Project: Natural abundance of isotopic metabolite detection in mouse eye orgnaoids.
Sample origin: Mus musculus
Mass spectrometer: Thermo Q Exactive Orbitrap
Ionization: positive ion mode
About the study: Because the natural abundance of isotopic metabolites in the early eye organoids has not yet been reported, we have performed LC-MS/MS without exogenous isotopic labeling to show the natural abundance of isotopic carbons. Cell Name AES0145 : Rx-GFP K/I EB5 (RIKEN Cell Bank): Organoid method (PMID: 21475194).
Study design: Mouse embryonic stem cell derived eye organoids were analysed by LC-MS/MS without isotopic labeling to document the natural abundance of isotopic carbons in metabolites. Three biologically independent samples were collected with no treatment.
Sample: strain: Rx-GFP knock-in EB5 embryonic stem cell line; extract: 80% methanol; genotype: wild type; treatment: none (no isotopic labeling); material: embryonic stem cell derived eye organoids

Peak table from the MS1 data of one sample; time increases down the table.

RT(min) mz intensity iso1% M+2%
8.97 90.0913 5.3e6 - -
8.97 136.0616 3.7e6 - -
9.02 114.0663 1.4e7 - -
9.08 83.0603 8.7e6 - -
9.08 136.0616 3.7e6 - -
9.08 146.0810 3.3e6 - -
9.08 158.0922 9.3e5 - -
9.10 77.0700 2.2e7 - -
9.10 74.0600 4.4e6 3 -
9.10 128.0705 1.4e6 9 -
9.10 143.1272 1.1e6 - -
9.10 247.0574 9.8e5 - -
9.13 84.0443 2.8e6 5 -
9.21 241.1542 1.1e6 11 -
9.24 118.0861 4.1e7 - -
9.24 114.0662 1.4e7 - -
9.24 86.0964 7.6e6 - -
9.24 133.1051 4.4e6 - -
9.26 104.1069 2.6e7 - -
9.26 123.0552 1.2e7 - -
9.26 106.0862 4.1e6 4 -
9.26 136.0617 3.2e6 - -
9.26 88.0756 8.3e5 - -
9.32 90.0913 5.7e6 - -
9.35 266.1149 4.5e6 - -
9.35 122.0712 3.8e6 7 -
9.37 77.0701 1.9e7 - -
9.43 265.1115 3.8e7 - -
9.45 316.9196 3.5e6 - -
9.45 144.0476 1.8e6 - -
9.45 267.1072 1.5e6 - -
9.48 414.8964 9.0e5 - -
9.51 112.8957 4.7e6 - -
9.51 208.0134 1.9e6 7 13
9.51 191.9821 1.4e6 - -
9.51 114.8927 1.4e6 - -
9.51 193.9978 1.3e6 - -
9.54 176.8752 3.9e6 - -
9.54 197.9386 1.8e6 - -
9.56 166.9506 1.4e7 - -
9.56 168.9487 1.9e6 - -
9.56 169.9606 1.6e6 - -
9.56 264.9275 1.2e6 - -
9.62 136.9400 6.7e7 2 15
9.62 234.9169 2.4e7 4 22
9.62 332.8935 1.3e7 5 26
9.62 430.8703 2.1e6 8 30
9.64 278.9513 1.4e6 - -
9.64 263.9435 1.1e6 - -
9.67 166.9506 1.3e7 - -
9.67 110.0270 5.2e6 2 -
9.67 94.9295 2.4e6 - -
9.67 167.9646 9.6e5 - -
9.70 165.9666 7.4e6 - -
9.70 120.0655 3.5e6 - -
9.70 185.9386 2.7e6 - -
9.70 232.9012 8.3e5 - -
9.73 194.9455 2.1e6 - -
9.75 110.0270 5.6e6 2 4
9.75 139.0976 1.4e6 - -
9.81 122.0810 8.2e7 4 1
9.81 104.0705 3.5e6 4 -
9.81 132.0656 8.8e5 - -
9.83 79.9897 5.4e6 - -
9.83 122.0716 1.0e6 - -
9.86 391.9305 1.5e6 9 28
9.89 195.9771 4.3e7 4 14
9.89 90.0549 1.4e7 - -
9.89 293.9538 3.9e6 - -
9.89 352.9906 3.5e6 8 20
9.91 120.0655 2.7e7 4 -
9.91 102.0549 2.1e6 - -
9.94 123.0551 9.7e6 - -
9.94 337.0168 2.5e6 8 12
9.94 182.0810 1.5e6 - -
9.94 375.9565 1.1e6 - -
9.97 77.0701 2.1e7 - -
9.97 90.0549 1.3e7 - -
9.97 90.0913 4.6e6 - -
9.97 277.9799 2.9e6 7 12
10.00 180.0031 3.0e7 4 7
10.00 218.9430 9.0e6 4 14
10.00 321.0429 3.2e6 - -
10.00 359.9826 2.0e6 - -
10.00 149.9926 1.1e6 - -
10.00 398.9223 8.3e5 - -
10.02 64.0159 2.3e7 - -
10.02 120.9662 1.2e7 2 7
10.02 300.9458 6.9e6 6 15
10.02 262.0062 4.5e6 6 6
10.02 150.9766 3.4e6 - -
10.02 382.9485 2.2e6 7 13
10.02 403.0457 1.2e6 - -
10.02 192.0394 1.1e6 - -
10.05 164.0291 4.2e7 4 -
10.05 202.9691 1.5e7 4 7
10.05 146.0187 1.3e7 - -
10.05 344.0087 3.7e6 9 7
10.05 305.0690 2.9e6 9 -
10.05 426.0117 1.5e6 - -
